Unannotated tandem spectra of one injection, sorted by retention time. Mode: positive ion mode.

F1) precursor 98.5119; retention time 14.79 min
productMz = [77.9996,78.9984,82.9963,85.0235,86.0075,87.0039,88.0045,90.9477,95.0145,96.0091,97.0089];
intensity = [128,20,16,11,23,1000,70,23,14,870,144];

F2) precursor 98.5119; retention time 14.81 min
productMz = [77.9987,82.9966,86.0056,87.0039,88.0055,88.0229,95.0123,96.0093,97.0090];
intensity = [159,21,24,1000,41,13,18,663,65];

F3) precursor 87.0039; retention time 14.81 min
productMz = [76.9986,79.9418,81.9995,82.9799,87.0033];
intensity = [277,241,489,292,1000];

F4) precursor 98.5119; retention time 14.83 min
productMz = [77.9984,82.9955,86.0056,87.0040,88.0045,90.9491,95.0111,96.0092,97.0095];
intensity = [110,53,25,1000,42,18,14,710,39];

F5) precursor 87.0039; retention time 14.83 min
productMz = [76.0154,77.9979,81.9984,82.9791,87.0029];
intensity = [210,225,190,165,1000];

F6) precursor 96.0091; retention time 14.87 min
productMz = [76.9992,77.9981,81.0308,85.0085,86.0065,87.0053,94.0122,94.0483,96.0094];
intensity = [281,131,138,150,1000,588,200,104,169];

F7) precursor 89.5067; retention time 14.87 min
productMz = [77.9989,82.9964,86.0066,87.0040,88.0038];
intensity = [135,41,15,1000,12];

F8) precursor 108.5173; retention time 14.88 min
productMz = [77.0013,77.9987,82.9969,86.0056,87.0038,88.0053,90.9467,95.0114,96.0093,97.0092,98.0143,99.0137,99.9474,105.0141];
intensity = [17,163,54,60,1000,12,13,50,644,11,17,18,21,70];

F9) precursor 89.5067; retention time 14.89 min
productMz = [77.9987,81.9380,82.9966,86.0054,87.0041];
intensity = [129,11,52,25,1000];

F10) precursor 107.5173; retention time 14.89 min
productMz = [75.9443,76.9850,76.9998,77.9983,81.9360,81.9985,86.0065,87.0035,87.9859,88.9316,89.9399,89.9642,90.9007,90.9474,91.9416,93.0132,94.9606,95.0110,96.0097,96.1152,98.0155,101.0235,104.0141,105.0171,105.0372];
intensity = [34,36,74,85,32,86,1000,856,31,250,68,39,66,42,39,45,38,446,181,50,168,49,48,33,59];

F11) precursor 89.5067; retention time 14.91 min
productMz = [77.9987,81.9367,82.9965,86.0065,87.0040,88.0039];
intensity = [140,14,41,17,1000,16];

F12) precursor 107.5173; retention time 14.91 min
productMz = [77.0005,77.9985,81.9359,81.9982,84.0151,86.0064,87.0040,88.9288,89.9392,94.0130,94.0285,95.0110,96.0099,97.0093,97.0294,98.0144,99.0134,99.9600,104.0161,105.0127,105.0361];
intensity = [192,192,52,70,51,1000,523,117,80,43,49,522,547,51,66,243,97,41,49,119,43];

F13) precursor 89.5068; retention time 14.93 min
productMz = [77.9985,82.9958,85.0225,86.0061,87.0039,88.0033];
intensity = [147,39,12,28,1000,15];

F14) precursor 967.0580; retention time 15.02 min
productMz = [210.9755,220.9917,230.8924,243.8906,286.9517,310.9507,319.9257,347.9171,356.8977,381.7959,383.8338,452.5061,544.0374,545.9511,565.9578,576.1879,603.0554,625.6086,655.3272,657.9834,677.9664,696.2679,708.5504,717.0347,726.0172,734.5506,758.4593,789.9962,790.9902,859.5947,878.2559,921.8961,922.0070,923.0188,923.9960,928.4311];
intensity = [84,50,68,47,50,44,44,54,44,67,42,62,49,70,77,43,54,47,45,43,141,50,49,45,62,45,45,211,84,60,45,54,1000,301,91,43];

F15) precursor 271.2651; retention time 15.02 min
productMz = [90.9036,98.9838,100.9438,102.9582,107.9307,108.9114,109.9295,114.9623,115.9653,125.9406,127.8878,128.8722,131.9759,135.9469,150.9365,152.9343,156.8848,157.8913,158.9666,168.9483,174.8991,174.9901,190.8727,193.0028,195.0020,196.9173,210.9702,212.9733,213.8909,222.9213,230.9813,236.9146,244.9053,261.8779,266.9062,271.2611];
intensity = [1000,172,205,197,402,155,134,159,167,138,260,134,142,142,699,213,159,209,218,339,280,268,230,293,188,251,636,151,155,146,167,151,176,142,159,326];

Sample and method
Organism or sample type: Homo sapiens
Instrument: maXis 4G
Preparation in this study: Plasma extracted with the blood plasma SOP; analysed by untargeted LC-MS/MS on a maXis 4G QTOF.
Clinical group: healthy
Material: blood plasma
Study: Nobel twin study blood plasma
Keywords: blood, serum, twins, NAFLD, Cirrhosis
MassIVE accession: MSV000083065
